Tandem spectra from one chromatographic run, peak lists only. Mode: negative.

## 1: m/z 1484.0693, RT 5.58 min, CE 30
Product m/z | 146.0029 | 255.2334 | 281.2504 | 283.2635 | 303.2339 | 304.2457 | 766.5421 | 1154.4482
RA | 8 | 13 | 31 | 61 | 100 | 37 | 49 | 10

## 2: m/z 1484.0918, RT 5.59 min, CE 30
Product m/z | 255.2352 | 281.2490 | 283.2643 | 303.2326 | 304.2458 | 385.8809 | 391.0171 | 431.9503 | 711.3303 | 766.5341 | 953.2913 | 1065.6190 | 1266.4194
RA | 7 | 10 | 56 | 100 | 27 | 6 | 6 | 7 | 8 | 40 | 5 | 6 | 6

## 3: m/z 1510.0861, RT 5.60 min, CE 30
Product m/z | 78.9575 | 88.0696 | 125.8268 | 133.8937 | 140.0110 | 176.0056 | 207.4230 | 281.2485 | 283.2643 | 303.2333 | 304.2429 | 371.8085 | 480.3016 | 502.8967 | 722.4965 | 742.5406 | 766.5424 | 833.5483
RA | 4 | 3 | 3 | 3 | 4 | 3 | 3 | 100 | 27 | 50 | 19 | 3 | 4 | 3 | 4 | 24 | 31 | 4

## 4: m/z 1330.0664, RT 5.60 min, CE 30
Product m/z | 150.0648 | 240.9506 | 256.0826 | 279.3236 | 283.2635 | 303.2324 | 304.2523 | 470.7963 | 539.3421 | 712.5489 | 766.5445 | 862.6625 | 1294.9980
RA | 19 | 18 | 18 | 22 | 33 | 37 | 100 | 18 | 21 | 64 | 27 | 19 | 23

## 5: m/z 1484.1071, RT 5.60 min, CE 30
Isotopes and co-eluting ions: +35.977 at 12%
Product m/z | 71.8753 | 196.0391 | 259.2432 | 283.2663 | 303.2331 | 304.2341 | 304.2678 | 480.3080 | 524.9871 | 621.6545 | 628.1322 | 711.3456 | 766.5410 | 871.4843 | 1012.7270
RA | 5 | 5 | 6 | 56 | 100 | 15 | 7 | 7 | 6 | 6 | 6 | 8 | 62 | 5 | 6

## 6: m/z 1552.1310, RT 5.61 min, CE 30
Product m/z | 76.9684 | 83.7183 | 88.3856 | 96.0381 | 127.3473 | 178.8865 | 181.8886 | 283.2635 | 303.2323 | 304.2348 | 446.2857 | 480.3067 | 713.1331 | 766.5358
RA | 9 | 8 | 9 | 10 | 10 | 9 | 8 | 72 | 100 | 48 | 9 | 10 | 13 | 74

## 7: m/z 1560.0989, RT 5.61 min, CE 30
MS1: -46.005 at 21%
Product m/z | 93.7972 | 129.2852 | 183.9213 | 278.7144 | 283.2644 | 303.2341 | 304.2162 | 304.2555 | 320.2555 | 489.6619 | 590.4902 | 713.2216 | 792.5562 | 838.7078
RA | 21 | 18 | 21 | 22 | 38 | 77 | 43 | 100 | 19 | 19 | 23 | 40 | 30 | 22

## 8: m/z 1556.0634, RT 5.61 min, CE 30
Product m/z | 76.6502 | 86.9040 | 88.4664 | 104.3268 | 104.5048 | 112.4944 | 144.6860 | 153.2288 | 163.3856 | 197.1913 | 253.0291 | 276.9265 | 283.2654 | 303.2340 | 304.2380 | 711.3078 | 766.5401
RA | 18 | 17 | 19 | 18 | 20 | 21 | 18 | 23 | 22 | 20 | 22 | 20 | 76 | 83 | 100 | 31 | 25

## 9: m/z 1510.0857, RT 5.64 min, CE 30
Product m/z | 76.1054 | 83.8310 | 100.8253 | 159.2370 | 183.5466 | 281.2484 | 283.2631 | 300.5271 | 303.2328 | 304.2449 | 359.3064 | 368.4398 | 635.1580 | 659.8600 | 737.0379 | 742.5402 | 766.5387 | 1406.5504
RA | 11 | 10 | 12 | 11 | 10 | 94 | 65 | 10 | 100 | 54 | 12 | 14 | 11 | 11 | 10 | 17 | 49 | 12

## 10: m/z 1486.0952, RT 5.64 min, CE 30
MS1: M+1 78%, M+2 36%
Product m/z | 172.8383 | 175.8609 | 279.2316 | 281.2473 | 283.2658 | 304.2493 | 742.5342 | 1003.8109 | 1264.4871
RA | 9 | 8 | 17 | 100 | 8 | 53 | 34 | 10 | 9

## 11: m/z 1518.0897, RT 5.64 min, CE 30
Product m/z | 81.6790 | 83.0877 | 137.3496 | 197.8726 | 219.3559 | 237.4405 | 283.2633 | 303.2326 | 304.2245 | 304.2658 | 331.2664 | 427.5196 | 712.6895 | 750.5345 | 766.5496 | 1476.3661
RA | 53 | 43 | 42 | 44 | 43 | 45 | 72 | 82 | 93 | 100 | 96 | 44 | 90 | 75 | 59 | 48

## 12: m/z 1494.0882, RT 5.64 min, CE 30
Product m/z | 78.9577 | 111.0337 | 279.2321 | 281.2474 | 283.2683 | 304.2597 | 305.2493 | 327.0112 | 331.2654 | 681.1073 | 711.3799 | 742.5455 | 750.5412 | 980.2397
RA | 13 | 7 | 29 | 32 | 12 | 22 | 10 | 7 | 100 | 9 | 10 | 13 | 50 | 8

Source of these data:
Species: Homo sapiens
Instrument: Thermo Q Exactive HF hybrid Orbitrap
Genotype: wild type
Time: 12 days
Mass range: highmz
Treatment: fatty acid supplementation
Method: reversed phase C18, negative mode
Material: iPSC-derived cardiomyocytes
Title: TFPa/HADHA is required for fatty acid beta-oxidation and cardiolipin re-modeling in human cardiomyocytes (part-I)
